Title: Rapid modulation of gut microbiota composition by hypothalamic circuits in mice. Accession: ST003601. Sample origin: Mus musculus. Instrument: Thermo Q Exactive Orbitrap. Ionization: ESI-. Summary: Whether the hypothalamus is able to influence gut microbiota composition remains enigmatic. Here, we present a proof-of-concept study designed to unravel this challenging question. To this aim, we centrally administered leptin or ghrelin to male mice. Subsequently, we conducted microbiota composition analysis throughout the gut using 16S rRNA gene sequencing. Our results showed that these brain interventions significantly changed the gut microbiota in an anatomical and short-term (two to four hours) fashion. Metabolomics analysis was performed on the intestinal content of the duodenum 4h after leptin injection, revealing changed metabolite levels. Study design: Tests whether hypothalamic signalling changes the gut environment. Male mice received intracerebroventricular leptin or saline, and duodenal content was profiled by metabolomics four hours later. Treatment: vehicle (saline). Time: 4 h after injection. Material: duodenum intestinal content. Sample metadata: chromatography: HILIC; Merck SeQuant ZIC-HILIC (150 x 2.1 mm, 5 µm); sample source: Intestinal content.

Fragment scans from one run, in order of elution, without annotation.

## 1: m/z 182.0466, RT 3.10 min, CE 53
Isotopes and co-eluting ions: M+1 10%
strong (>30%): 91.9941 108.0470 138.0575 147.8431

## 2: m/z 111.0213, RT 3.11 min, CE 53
strong (>30%): 79.9578
medium (5-30%): 80.9656 95.9533

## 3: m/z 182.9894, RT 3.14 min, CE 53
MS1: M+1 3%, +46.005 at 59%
strong (>30%): 68.9959
medium (5-30%): 112.9871

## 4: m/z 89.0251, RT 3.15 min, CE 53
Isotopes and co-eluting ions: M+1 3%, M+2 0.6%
strong (>30%): 89.0251
weak (<5%): 71.0139 87.0094

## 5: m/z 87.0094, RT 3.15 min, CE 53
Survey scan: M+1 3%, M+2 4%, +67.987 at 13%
strong (>30%): 51.7916 54.7112 55.6616 55.7929 56.9586 62.6182 63.8987 87.0095

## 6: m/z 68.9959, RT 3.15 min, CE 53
strong (>30%): 50.6644 55.4295 58.9055

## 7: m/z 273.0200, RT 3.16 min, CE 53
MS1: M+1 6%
strong (>30%): 68.9959 89.0250 91.9902
medium (5-30%): 51.9243 79.9460 248.7206

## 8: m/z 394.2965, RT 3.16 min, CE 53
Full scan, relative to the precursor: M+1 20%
strong (>30%): 59.0913 69.0162 79.9581 91.9923 142.1191 244.2241

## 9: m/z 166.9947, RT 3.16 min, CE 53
strong (>30%): 68.9960 91.9891 91.9941 105.0697
medium (5-30%): 111.9848

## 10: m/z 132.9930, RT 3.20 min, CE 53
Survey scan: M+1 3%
strong (>30%): 68.9959
medium (5-30%): 53.5518 65.7178 69.2048 76.7806 104.6288

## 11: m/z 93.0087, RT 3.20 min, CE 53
strong (>30%): 65.0147 89.5196 93.0103
medium (5-30%): 67.3864 67.8008

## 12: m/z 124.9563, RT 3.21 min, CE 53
strong (>30%): 96.9612
medium (5-30%): 50.9959 52.6024 63.2510 81.4283 93.7712 114.9727

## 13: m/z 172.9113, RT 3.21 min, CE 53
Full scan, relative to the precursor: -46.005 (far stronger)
strong (>30%): 91.9881 91.9940 126.9064
medium (5-30%): 134.0050 137.9631 157.1225 159.1044

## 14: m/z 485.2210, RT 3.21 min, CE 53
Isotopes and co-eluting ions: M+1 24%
strong (>30%): 79.9578 96.9611 110.9773
medium (5-30%): 95.9538 97.8640 331.8748 358.3121 391.7762 485.2280

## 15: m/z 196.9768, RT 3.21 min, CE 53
strong (>30%): 79.9578 91.9916 163.8339

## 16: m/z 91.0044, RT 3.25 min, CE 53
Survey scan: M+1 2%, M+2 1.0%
strong (>30%): 53.9439 63.8594 72.0430

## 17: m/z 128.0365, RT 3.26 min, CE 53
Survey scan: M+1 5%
strong (>30%): 128.0366
medium (5-30%): 54.5591 58.8283 65.7243 84.1725 88.8017 91.9898

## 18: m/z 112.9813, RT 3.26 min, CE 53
strong (>30%): 68.9958 81.9537
medium (5-30%): 81.9613 82.9615 97.9492 112.9813

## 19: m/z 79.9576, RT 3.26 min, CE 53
strong (>30%): 79.9579
medium (5-30%): 57.2655 78.2931

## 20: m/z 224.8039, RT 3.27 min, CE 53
strong (>30%): 126.9064 224.8045
weak (<5%): 54.5751 66.3230 128.2086 176.5710

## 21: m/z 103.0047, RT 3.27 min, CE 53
strong (>30%): 59.0138
medium (5-30%): 51.6626 59.4883 61.9884 71.5168 87.3140 91.9920

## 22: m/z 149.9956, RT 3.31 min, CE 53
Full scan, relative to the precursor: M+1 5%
strong (>30%): 91.9901 106.0059 149.9956
medium (5-30%): 54.9345 54.9374 102.9411

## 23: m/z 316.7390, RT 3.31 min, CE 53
strong (>30%): 126.9065
medium (5-30%): 316.7403

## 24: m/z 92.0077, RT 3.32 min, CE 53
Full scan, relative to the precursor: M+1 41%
strong (>30%): 53.4779 79.3167

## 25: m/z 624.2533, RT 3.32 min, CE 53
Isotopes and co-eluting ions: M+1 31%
strong (>30%): 79.9578 512.2692
medium (5-30%): 80.9656 91.9929 106.9820 124.0088

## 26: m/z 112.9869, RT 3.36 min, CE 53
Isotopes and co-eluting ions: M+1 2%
strong (>30%): 68.9958 81.9536
medium (5-30%): 81.9613 97.9492

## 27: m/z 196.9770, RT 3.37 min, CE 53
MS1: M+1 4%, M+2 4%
strong (>30%): 59.0138 60.0171 80.9658 91.9896 96.9613 100.0134 179.9705
medium (5-30%): 79.9575 81.9651 88.0098

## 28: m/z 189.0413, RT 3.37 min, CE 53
strong (>30%): 69.0840 90.0490 91.9908 96.9534 129.0210 144.1296 167.8718 189.0422

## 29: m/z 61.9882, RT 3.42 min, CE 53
strong (>30%): 61.9884

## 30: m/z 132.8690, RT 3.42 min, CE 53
strong (>30%): 68.9959 91.9917 132.8697
medium (5-30%): 65.0800 112.9875
